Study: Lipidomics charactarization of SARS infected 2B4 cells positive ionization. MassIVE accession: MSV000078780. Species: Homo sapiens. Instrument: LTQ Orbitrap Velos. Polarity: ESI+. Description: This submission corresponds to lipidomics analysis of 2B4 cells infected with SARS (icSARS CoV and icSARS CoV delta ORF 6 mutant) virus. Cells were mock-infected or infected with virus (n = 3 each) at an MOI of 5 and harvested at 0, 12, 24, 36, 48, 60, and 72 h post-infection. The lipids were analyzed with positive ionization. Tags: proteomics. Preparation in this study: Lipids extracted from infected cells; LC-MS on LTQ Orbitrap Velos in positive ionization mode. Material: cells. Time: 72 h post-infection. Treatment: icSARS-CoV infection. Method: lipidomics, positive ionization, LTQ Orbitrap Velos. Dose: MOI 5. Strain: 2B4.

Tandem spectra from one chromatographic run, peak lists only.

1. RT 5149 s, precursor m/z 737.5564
strong (>30%): 263.2345 475.3845
medium (5-30%): 613.6385 663.4811 719.6791 720.6354 664.6893 491.5557 323.3367 527.7713 154.9267 428.4995 601.5781 591.5224 592.6122 639.7789 453.2382 454.2272 660.4909 301.3408 614.4440
weak (<5%): 186.9479 493.4374 191.0516 319.1824 681.5267 705.2506 458.3226

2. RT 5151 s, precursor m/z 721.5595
strong (>30%): 184.0256 595.4642 606.4985 704.6319
medium (5-30%): 661.5848 185.1017 597.6360 703.6026 469.3338 580.7007 698.2963
weak (<5%): 592.6219 695.2192 663.7704 497.4451 581.5224 643.6021 596.5328 681.3505 631.5784 337.2697 665.5209 433.1458 686.3641 697.4322 623.3748 465.3620 520.4041

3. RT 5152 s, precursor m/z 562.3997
strong (>30%): 544.6670 545.4971 554.1091
medium (5-30%): 527.4622 475.4414 385.4244 319.2923 320.3683 327.1960 443.3351 518.3690 284.2829 198.1831 400.9983 136.0497 262.2735 466.5621 229.9402 426.1114 442.3643 506.0198 224.2188 390.4225 427.0388 452.1791 279.2814 429.3774 550.2397

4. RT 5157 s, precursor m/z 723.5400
strong (>30%): 599.5079 706.4684
medium (5-30%): 249.2312 597.3810 664.5693 577.6495 365.2770 608.7848 646.4559 625.6831 364.2610 360.3100 705.4433
weak (<5%): 607.8602 691.5490 454.9293 600.5013 484.4602 596.6218 612.5945 386.2201 441.4276 618.5585 559.5226 460.6973 603.3740 528.5443 588.5786

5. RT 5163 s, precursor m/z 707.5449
strong (>30%): 183.9970
medium (5-30%): 184.9894 689.4987 648.5726 592.6227 606.2070 679.5997 185.8671 690.4305 490.3327 583.5566
weak (<5%): 663.4515 651.5336 566.6141 392.3430 580.5912 561.6215 600.8120 609.6226 618.5374 497.3427 447.2866 235.1737 581.2850 420.3985 567.5907 602.4622 647.4966

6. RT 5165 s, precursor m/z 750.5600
strong (>30%): 364.2491 390.3118 387.2836 732.6369
medium (5-30%): 392.3613 361.3372 609.5398 359.3925 707.5134 366.3570
weak (<5%): 663.4564 385.3476 365.3210 591.7304 510.3323 729.4892 626.5858 388.0916 650.9045 292.3061 183.9367 565.6069 664.1302 607.8561 675.0305 691.0916 733.5648 653.2752

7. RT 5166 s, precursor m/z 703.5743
strong (>30%): 184.0157
medium (5-30%): 685.6111 365.2512 364.3462
weak (<5%): 340.3334 695.2734 686.6234 339.3187 184.9725 541.7349 605.5247 393.2948 583.5162 463.2571 333.7761

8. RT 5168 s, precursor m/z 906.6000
strong (>30%): 821.6448 605.5643 607.6107 646.4824 889.9100
medium (5-30%): 579.6080 606.3649 603.6214 649.6144 624.7416 761.7051 604.5315 578.4061 531.0162 577.5928 782.5648 770.8854 650.5067 326.0791 643.3859 621.3568 623.6931 747.5870 645.6466 631.6151 819.4478 633.6837
weak (<5%): 888.0874

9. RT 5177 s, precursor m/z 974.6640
strong (>30%): 843.6203 655.7481 958.0440 956.9545 627.7711 822.7395 812.6882
medium (5-30%): 789.1243 857.4816 690.6857 917.0773 675.7963 703.8462 914.7599 889.6830 887.5885 369.1888 687.6994 717.6443 628.5463 884.5770 641.6848 626.4655
weak (<5%): 490.5283

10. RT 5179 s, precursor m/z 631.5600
strong (>30%): 341.2847 613.6740
medium (5-30%): 347.3294 291.2536 342.3670 343.3481 267.2744 265.2452 264.2250 614.6171 612.9004 557.5226 308.3181 348.4138 345.3342 344.4272 575.6605 346.3176
weak (<5%): 249.2952 497.2671 163.1553 175.1615 275.3026 273.9769 395.3750 273.2679 263.2466 189.1420

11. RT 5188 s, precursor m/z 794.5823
strong (>30%): 523.5329 184.0082 653.6066 735.5583 521.5250 549.5505
medium (5-30%): 495.4778 535.5965 184.9866 551.6453 736.5893 614.7285 437.3335 459.3311 577.5417 777.7460 776.6672 509.5445 524.4783 635.5994 457.3065 751.8177 482.5199 522.5883 537.5673 611.7575 507.6620 752.8058

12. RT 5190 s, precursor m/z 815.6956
strong (>30%): 184.0127
medium (5-30%): 797.7795 630.6729 757.5942 756.5832 675.6865 674.5929 477.3615 560.6013 798.6152 773.6698
weak (<5%): 653.8015 505.3934 565.4367 730.7126 754.7608 633.5851 796.6825 545.4870 661.7745 728.8009 717.7600 208.9128 186.0750 393.4130 703.4504 431.7790 749.6032
